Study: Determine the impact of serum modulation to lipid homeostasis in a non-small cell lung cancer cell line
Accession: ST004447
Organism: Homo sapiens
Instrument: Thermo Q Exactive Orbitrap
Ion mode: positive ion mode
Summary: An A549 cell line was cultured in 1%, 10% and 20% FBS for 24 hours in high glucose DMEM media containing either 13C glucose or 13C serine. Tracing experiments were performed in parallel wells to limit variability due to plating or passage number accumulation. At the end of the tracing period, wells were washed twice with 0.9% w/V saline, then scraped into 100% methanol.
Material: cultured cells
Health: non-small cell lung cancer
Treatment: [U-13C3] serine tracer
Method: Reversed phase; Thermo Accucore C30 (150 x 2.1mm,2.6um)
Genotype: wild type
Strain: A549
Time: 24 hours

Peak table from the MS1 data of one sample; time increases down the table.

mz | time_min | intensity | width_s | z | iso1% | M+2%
738.623 | 20.09 | 1.0e5 | 5 | - | - | -
594.581 | 20.09 | 9.9e4 | 6 | - | - | -
538.287 | 20.09 | 8.8e4 | 6 | - | - | -
1338.408 | 20.10 | 2.8e5 | 6 | 1 | 64 | 43
888.444 | 20.10 | 1.3e5 | 38 | - | - | -
680.612 | 20.10 | 1.2e5 | 4 | - | - | -
565.520 | 20.10 | 1.1e5 | 6 | - | - | -
506.512 | 20.11 | 1.8e5 | 30 | - | - | -
576.535 | 20.11 | 1.7e5 | 6 | - | - | -
669.542 | 20.11 | 1.2e5 | 8 | - | - | -
419.352 | 20.11 | 1.2e5 | 7 | - | - | -
553.459 | 20.11 | 1.1e5 | 6 | - | - | -
891.667 | 20.11 | 9.9e4 | 12 | - | - | -
800.617 | 20.12 | 6.2e5 | 11 | 1 | 54 | -
475.414 | 20.12 | 2.8e5 | 5 | 1 | 31 | -
512.379 | 20.12 | 9.4e4 | 34 | - | - | -
852.639 | 20.13 | 5.3e5 | 8 | 1 | 55 | -
864.646 | 20.13 | 4.6e5 | 14 | - | - | -
806.648 | 20.13 | 2.3e5 | 6 | 1 | 60 | 83
484.348 | 20.13 | 1.0e5 | 33 | - | - | -
784.667 | 20.14 | 7.2e5 | 6 | 1 | 62 | 107
851.638 | 20.14 | 3.9e5 | 12 | - | - | -
628.602 | 20.14 | 3.5e5 | 6 | 1 | 52 | 35
600.556 | 20.14 | 3.2e5 | 8 | 1 | 48 | -
796.583 | 20.14 | 1.7e5 | 10 | - | - | -
605.511 | 20.14 | 1.7e5 | 6 | - | - | -
895.633 | 20.14 | 1.4e5 | 13 | - | - | -
850.634 | 20.15 | 3.8e5 | 8 | - | - | -
918.693 | 20.15 | 3.6e5 | 20 | 1 | 59 | 28
668.595 | 20.15 | 3.3e5 | 6 | 1 | 56 | 50
1353.351 | 20.15 | 2.9e5 | 8 | 1 | 106 | -
766.655 | 20.15 | 1.6e5 | 5 | 1 | 65 | 66
1008.308 | 20.15 | 1.2e5 | 6 | - | - | -
401.075 | 20.15 | 9.6e4 | 5 | - | - | -
332.331 | 20.15 | 9.1e4 | 47 | - | - | -
763.414 | 20.15 | 8.6e4 | 9 | - | - | -
838.630 | 20.16 | 6.8e5 | 14 | 1 | 50 | -
841.706 | 20.16 | 5.4e5 | 10 | - | - | -
823.661 | 20.16 | 1.1e5 | 6 | - | - | -
359.028 | 20.16 | 8.8e4 | 11 | - | - | -
812.617 | 20.17 | 3.0e5 | 13 | - | - | -
865.650 | 20.17 | 2.6e5 | 15 | - | - | -
819.685 | 20.17 | 2.1e5 | 9 | - | - | -
1009.309 | 20.17 | 1.4e5 | 6 | 1 | 96 | -
489.478 | 20.17 | 1.3e5 | 26 | - | - | -
762.636 | 20.17 | 1.3e5 | 17 | 1 | 59 | -
965.253 | 20.17 | 1.2e5 | 4 | 1 | 55 | -
808.624 | 20.17 | 9.7e4 | 8 | - | - | -
793.640 | 20.17 | 9.6e4 | 3 | - | - | -
1023.304 | 20.17 | 9.2e4 | 5 | - | - | -
797.586 | 20.17 | 8.7e4 | 7 | - | - | -
782.607 | 20.18 | 7.0e5 | 7 | 1 | 45 | 20
870.685 | 20.18 | 2.8e5 | 20 | - | - | -
1355.349 | 20.18 | 2.5e5 | 9 | 1 | 45 | -
1352.349 | 20.18 | 2.1e5 | 7 | - | - | -
840.703 | 20.19 | 5.4e5 | 12 | - | - | -
672.592 | 20.19 | 1.4e5 | 5 | - | - | -
804.587 | 20.19 | 1.2e5 | 5 | - | - | -
861.680 | 20.19 | 1.2e5 | 10 | - | - | -
685.435 | 20.19 | 1.0e5 | 40 | - | - | -
709.515 | 20.19 | 1.0e5 | 27 | - | - | -
792.639 | 20.20 | 4.8e5 | 13 | - | - | -
484.472 | 20.20 | 1.7e5 | 14 | - | - | -
818.683 | 20.20 | 1.4e5 | 7 | - | - | -
780.780 | 20.20 | 1.3e5 | 9 | - | - | -
467.446 | 20.20 | 1.0e5 | 14 | - | - | -
505.509 | 20.21 | 4.5e5 | 32 | - | - | -
867.610 | 20.22 | 1.1e5 | 7 | - | - | -
841.745 | 20.23 | 3.1e5 | 5 | 2 | 112 | -
841.245 | 20.24 | 1.5e5 | 6 | - | - | -
794.643 | 20.24 | 1.1e5 | 12 | - | - | -
824.617 | 20.25 | 3.4e5 | 6 | 1 | 72 | 103
620.598 | 20.25 | 2.3e5 | 6 | 1 | 44 | -
726.624 | 20.25 | 1.4e5 | 31 | 1 | 68 | -
602.588 | 20.25 | 1.0e5 | 6 | - | - | -
669.543 | 20.26 | 1.4e5 | 7 | - | - | -
1036.262 | 20.26 | 8.6e4 | 12 | - | - | -
690.603 | 20.28 | 1.7e5 | 7 | 1 | 56 | -
591.535 | 20.28 | 1.2e5 | 8 | - | - | -
652.588 | 20.29 | 3.1e5 | 7 | 1 | 49 | -
635.552 | 20.29 | 1.5e5 | 5 | - | - | -
796.667 | 20.29 | 1.2e5 | 6 | 1 | 59 | 78
657.543 | 20.29 | 9.4e4 | 7 | - | - | -
1292.386 | 20.29 | 8.5e4 | 5 | - | - | -
652.533 | 20.30 | 6.4e5 | 5 | 1 | 34 | -
600.557 | 20.30 | 5.6e5 | 5 | 1 | 37 | -
659.635 | 20.30 | 5.1e5 | 5 | 1 | 39 | -
605.512 | 20.30 | 2.3e5 | 6 | 1 | 36 | -
1250.127 | 20.30 | 2.2e5 | 4 | 1 | 82 | 29
1042.280 | 20.30 | 1.3e5 | 2 | - | - | -
1294.384 | 20.30 | 1.1e5 | 4 | - | - | -
1040.281 | 20.30 | 9.2e4 | 5 | 1 | 103 | -
894.695 | 20.31 | 4.7e5 | 27 | - | - | -
630.597 | 20.31 | 3.6e5 | 5 | - | - | -
802.632 | 20.31 | 1.5e5 | 6 | - | - | -
565.521 | 20.31 | 1.0e5 | 6 | - | - | -
896.702 | 20.31 | 8.6e4 | 17 | - | - | -
990.745 | 20.33 | 1.6e5 | 5 | 1 | 59 | 56
632.531 | 20.33 | 1.5e5 | 8 | - | - | -
742.619 | 20.33 | 1.0e5 | 5 | - | - | -
895.699 | 20.34 | 3.0e5 | 23 | - | - | -
776.787 | 20.35 | 8.8e4 | 6 | - | - | -
628.551 | 20.36 | 3.3e5 | 9 | - | - | -
838.685 | 20.36 | 3.3e5 | 9 | - | - | -
920.311 | 20.37 | 2.5e5 | 5 | 1 | 84 | 58
741.644 | 20.37 | 1.9e5 | 12 | - | - | -
786.682 | 20.37 | 8.9e4 | 4 | - | - | -
839.689 | 20.37 | 2.8e5 | 6 | - | - | -
634.614 | 20.37 | 2.2e5 | 11 | 1 | 47 | 38
740.641 | 20.39 | 4.1e5 | 11 | - | - | -
736.755 | 20.40 | 2.3e5 | 7 | 1 | 62 | -
766.656 | 20.40 | 1.3e5 | 11 | - | - | -
616.602 | 20.40 | 8.7e4 | 6 | - | - | -
393.298 | 20.41 | 8.9e4 | 43 | - | - | -
878.255 | 20.42 | 2.3e5 | 6 | - | - | -
283.070 | 20.43 | 2.8e5 | 30 | - | - | -
329.157 | 20.43 | 1.0e5 | 36 | - | - | -
878.756 | 20.44 | 4.0e5 | 6 | 2 | 153 | -
638.656 | 20.44 | 2.7e5 | 8 | 1 | 44 | -
690.604 | 20.44 | 9.8e4 | 5 | - | - | -
615.580 | 20.45 | 5.0e5 | 6 | 1 | 35 | -
1082.327 | 20.45 | 1.9e5 | 5 | 1 | 70 | 72
310.310 | 20.45 | 1.8e5 | 7 | - | - | -
716.619 | 20.45 | 1.3e5 | 5 | 1 | 49 | -
831.667 | 20.45 | 1.2e5 | 14 | - | - | -
610.626 | 20.45 | 1.1e5 | 6 | - | - | -
283.169 | 20.45 | 9.2e4 | 28 | - | - | -
831.713 | 20.46 | 1.1e5 | 5 | 1 | 70 | -
849.683 | 20.46 | 1.1e5 | 12 | - | - | -
638.609 | 20.46 | 1.0e5 | 10 | - | - | -
1096.323 | 20.46 | 1.0e5 | 3 | 1 | 82 | -
369.352 | 20.47 | 2.3e5 | 9 | 1 | 27 | -
664.588 | 20.47 | 1.8e5 | 6 | - | - | -
677.549 | 20.48 | 1.6e5 | 6 | 1 | 49 | -
820.663 | 20.48 | 1.0e5 | 9 | - | - | -
655.566 | 20.48 | 9.8e4 | 5 | - | - | -
672.593 | 20.49 | 3.2e5 | 5 | 1 | 47 | -
558.489 | 20.49 | 3.1e5 | 8 | 1 | 38 | -
669.543 | 20.49 | 8.8e4 | 5 | - | - | -
798.683 | 20.50 | 1.9e5 | 6 | 1 | 55 | 96
784.623 | 20.50 | 1.1e5 | 12 | 1 | 63 | -
706.744 | 20.51 | 3.1e5 | 7 | 1 | 51 | -
601.516 | 20.51 | 9.2e4 | 5 | - | - | -
575.501 | 20.51 | 8.9e4 | 5 | - | - | -
758.607 | 20.52 | 5.3e5 | 10 | 1 | 49 | -
646.577 | 20.52 | 2.2e5 | 6 | 1 | 39 | -
651.532 | 20.52 | 1.4e5 | 6 | 1 | 48 | -
647.459 | 20.52 | 1.1e5 | 7 | - | - | -
689.716 | 20.52 | 1.0e5 | 6 | - | - | -
544.495 | 20.52 | 9.1e4 | 8 | - | - | -
570.545 | 20.52 | 8.8e4 | 4 | - | - | -
762.599 | 20.53 | 1.7e5 | 19 | - | - | -
361.274 | 20.53 | 1.1e5 | 6 | - | - | -
780.589 | 20.53 | 1.1e5 | 8 | - | - | -
852.641 | 20.53 | 1.0e5 | 6 | - | - | -
856.680 | 20.54 | 3.5e5 | 18 | - | - | -
384.193 | 20.54 | 9.7e4 | 24 | - | - | -
530.528 | 20.54 | 9.2e4 | 4 | - | - | -
1367.405 | 20.54 | 8.5e4 | 5 | 1 | 96 | -
825.674 | 20.57 | 1.3e5 | 13 | - | - | -
290.160 | 20.59 | 9.5e4 | 145 | - | - | -
823.667 | 20.60 | 2.7e5 | 13 | 1 | 41 | -
857.683 | 20.60 | 1.8e5 | 19 | - | - | -
686.605 | 20.60 | 1.2e5 | 5 | - | - | -
671.559 | 20.61 | 5.6e5 | 6 | 1 | 38 | -
784.666 | 20.61 | 4.5e5 | 9 | 1 | 50 | -
367.321 | 20.61 | 3.3e5 | 6 | 1 | 24 | -
626.609 | 20.61 | 1.5e5 | 7 | 1 | 45 | -
563.542 | 20.62 | 4.2e5 | 6 | - | - | -
664.624 | 20.62 | 4.2e5 | 5 | 1 | 44 | 24
646.613 | 20.62 | 1.9e5 | 6 | 1 | 37 | -
631.567 | 20.62 | 1.8e5 | 8 | 1 | 45 | -
634.614 | 20.62 | 1.1e5 | 5 | - | - | -
624.592 | 20.62 | 9.1e4 | 4 | - | - | -
915.766 | 20.63 | 6.6e5 | 5 | 2 | 119 | -
915.265 | 20.63 | 2.9e5 | 5 | - | - | -
908.632 | 20.63 | 9.7e4 | 3 | - | - | -
1200.069 | 20.64 | 1.9e5 | 5 | 1 | 84 | -
669.623 | 20.64 | 1.8e5 | 7 | - | - | -
808.622 | 20.64 | 1.4e5 | 8 | 1 | 59 | -
593.490 | 20.64 | 1.1e5 | 6 | - | - | -
760.619 | 20.64 | 1.0e5 | 16 | - | - | -
635.501 | 20.65 | 4.3e5 | 6 | 1 | 42 | -
826.670 | 20.65 | 2.7e5 | 27 | - | - | -
1242.081 | 20.65 | 2.6e5 | 4 | 1 | 81 | -
1174.055 | 20.65 | 2.2e5 | 4 | 1 | 76 | -
564.546 | 20.65 | 1.7e5 | 6 | - | - | -
1268.098 | 20.65 | 1.3e5 | 3 | 1 | 85 | -
1211.110 | 20.65 | 1.1e5 | 4 | 1 | 89 | -
1195.115 | 20.65 | 1.0e5 | 3 | 1 | 92 | -
661.517 | 20.66 | 3.0e5 | 8 | 1 | 48 | -
642.604 | 20.66 | 2.4e5 | 6 | - | - | -
994.330 | 20.66 | 2.4e5 | 5 | 1 | 85 | 87
600.594 | 20.66 | 2.2e5 | 5 | 1 | 36 | -
643.608 | 20.66 | 1.9e5 | 5 | - | - | -
1216.065 | 20.66 | 1.8e5 | 5 | 1 | 90 | -
623.561 | 20.66 | 1.5e5 | 6 | - | - | -
1237.123 | 20.66 | 1.2e5 | 4 | 1 | 108 | -
1170.101 | 20.66 | 1.0e5 | 3 | - | - | -
656.583 | 20.67 | 6.6e5 | 11 | 1 | 44 | -
